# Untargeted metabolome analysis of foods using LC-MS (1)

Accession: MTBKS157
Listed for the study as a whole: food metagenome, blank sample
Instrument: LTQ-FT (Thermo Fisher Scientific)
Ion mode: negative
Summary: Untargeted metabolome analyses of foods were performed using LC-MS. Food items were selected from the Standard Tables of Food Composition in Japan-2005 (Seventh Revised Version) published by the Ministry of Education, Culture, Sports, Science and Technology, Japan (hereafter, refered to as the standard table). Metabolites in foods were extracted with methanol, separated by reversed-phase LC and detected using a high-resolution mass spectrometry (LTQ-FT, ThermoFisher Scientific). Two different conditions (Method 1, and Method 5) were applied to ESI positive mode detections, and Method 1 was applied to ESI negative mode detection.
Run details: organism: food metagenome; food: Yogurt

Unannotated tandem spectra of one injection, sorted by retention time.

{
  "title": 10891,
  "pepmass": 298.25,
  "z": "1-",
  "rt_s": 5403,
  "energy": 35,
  "msms": {"169.1269": 38,"170.0509": 11,"171.1595": 4,"179.2227": 4,"183.0661": 4,"183.9722": 5,"185.1017": 3,"197.1998": 29,"198.2477": 7,"223.2397": 2,"251.2188": 2,"253.3036": 12,"254.2759": 8,"262.0029": 7,"279.2846": 100,"280.2706": 46,"281.2688": 5,"282.8073": 6}
}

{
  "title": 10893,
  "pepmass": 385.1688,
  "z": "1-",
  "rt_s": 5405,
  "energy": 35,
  "msms": {"305.3234": 100,"306.3013": 2,"313.0333": 1,"341.1623": 1,"349.3808": 2,"366.4369": 1,"367.2953": 6}
}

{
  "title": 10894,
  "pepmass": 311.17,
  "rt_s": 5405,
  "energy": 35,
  "msms": {"169.9569": 6,"183.0545": 100,"183.9695": 30,"197.0171": 4,"197.9336": 2,"211.0194": 3,"211.8422": 3,"225.1037": 5,"225.9537": 3,"226.9633": 2,"239.1209": 3,"247.2814": 10,"249.2650": 17,"267.2800": 10,"268.0150": 2,"269.2865": 4,"275.2379": 2,"293.3531": 57}
}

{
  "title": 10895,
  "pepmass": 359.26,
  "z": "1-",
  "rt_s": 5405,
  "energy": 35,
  "msms": {"315.0736": 3,"340.3226": 4,"341.2959": 100,"343.2669": 4}
}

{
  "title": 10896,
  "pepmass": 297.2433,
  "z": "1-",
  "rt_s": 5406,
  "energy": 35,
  "msms": {"141.1238": 3,"169.0463": 33,"170.1774": 11,"170.9915": 4,"179.0719": 3,"181.2211": 3,"183.1026": 12,"184.0120": 6,"185.1520": 3,"197.2116": 19,"198.2128": 3,"251.0984": 3,"253.2101": 18,"254.3174": 10,"261.9266": 9,"279.2585": 100,"280.2428": 49,"283.0822": 4}
}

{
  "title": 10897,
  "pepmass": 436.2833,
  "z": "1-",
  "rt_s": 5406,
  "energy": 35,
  "msms": {"140.0605": 7,"196.0196": 50,"225.9913": 1,"287.8215": 1,"349.3007": 3,"362.1771": 3,"375.2578": 100,"389.8679": 4,"398.2424": 2,"399.1413": 2,"400.3180": 3,"401.1079": 2,"415.4267": 1,"418.3398": 13,"419.2401": 6}
}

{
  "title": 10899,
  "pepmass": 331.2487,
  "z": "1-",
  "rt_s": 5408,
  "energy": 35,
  "msms": {"110.9202": 1,"183.1245": 4,"233.0937": 2,"246.8901": 2,"253.2236": 28,"258.7836": 1,"260.7284": 2,"263.1519": 3,"268.2241": 3,"269.2775": 13,"274.0913": 3,"276.9491": 2,"285.2328": 4,"287.1825": 10,"295.1891": 8,"297.2393": 2,"313.3462": 100,"315.2849": 2}
}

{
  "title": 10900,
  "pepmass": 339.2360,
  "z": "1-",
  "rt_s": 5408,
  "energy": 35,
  "msms": {"119.1404": 2,"170.0004": 5,"183.0691": 54,"184.0579": 16,"197.0511": 5,"225.2769": 3,"225.9457": 4,"239.0345": 5,"255.2442": 4,"271.3252": 8,"275.1895": 5,"279.1129": 2,"285.0400": 3,"294.1350": 4,"295.2404": 13,"321.2305": 100,"322.0761": 7,"323.3528": 48}
}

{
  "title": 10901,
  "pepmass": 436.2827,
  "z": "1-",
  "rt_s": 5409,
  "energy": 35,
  "msms": {"140.0679": 3,"196.0339": 100,"235.2959": 4,"237.2414": 3,"330.0710": 6,"343.3619": 3,"364.1397": 3,"375.2619": 67,"380.1751": 4,"389.7302": 3,"392.2260": 6,"393.3725": 15,"396.4150": 6,"399.6508": 3,"400.3181": 2,"405.3785": 3,"417.8482": 20,"419.1955": 4}
}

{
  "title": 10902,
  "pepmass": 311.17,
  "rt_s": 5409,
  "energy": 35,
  "msms": {"112.9590": 1,"170.0559": 4,"183.0704": 100,"183.9986": 14,"197.0927": 10,"197.9282": 4,"205.1602": 1,"212.9330": 1,"225.0626": 4,"226.1568": 4,"227.0784": 1,"239.2498": 5,"240.0308": 1,"247.2067": 4,"254.2852": 2,"267.1414": 10,"293.1438": 31,"295.2099": 6}
}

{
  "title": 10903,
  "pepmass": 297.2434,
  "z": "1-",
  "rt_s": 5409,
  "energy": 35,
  "msms": {"169.0205": 30,"170.0625": 8,"171.1578": 5,"179.0704": 4,"183.1533": 8,"184.0153": 3,"197.2472": 18,"213.8761": 2,"225.0766": 2,"237.3008": 2,"254.2667": 5,"255.1856": 3,"259.1328": 2,"261.9407": 7,"279.2491": 100,"280.2981": 46,"282.2621": 2,"283.2442": 3}
}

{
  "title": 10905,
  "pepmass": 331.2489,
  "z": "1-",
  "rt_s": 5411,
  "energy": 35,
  "msms": {"137.0370": 2,"185.1806": 1,"203.0023": 1,"235.1073": 2,"251.2918": 9,"257.2727": 2,"258.8481": 1,"263.0552": 1,"267.3126": 3,"271.3276": 2,"274.2953": 2,"285.0799": 5,"287.0977": 6,"293.2809": 1,"295.1595": 9,"304.3589": 1,"313.3107": 100}
}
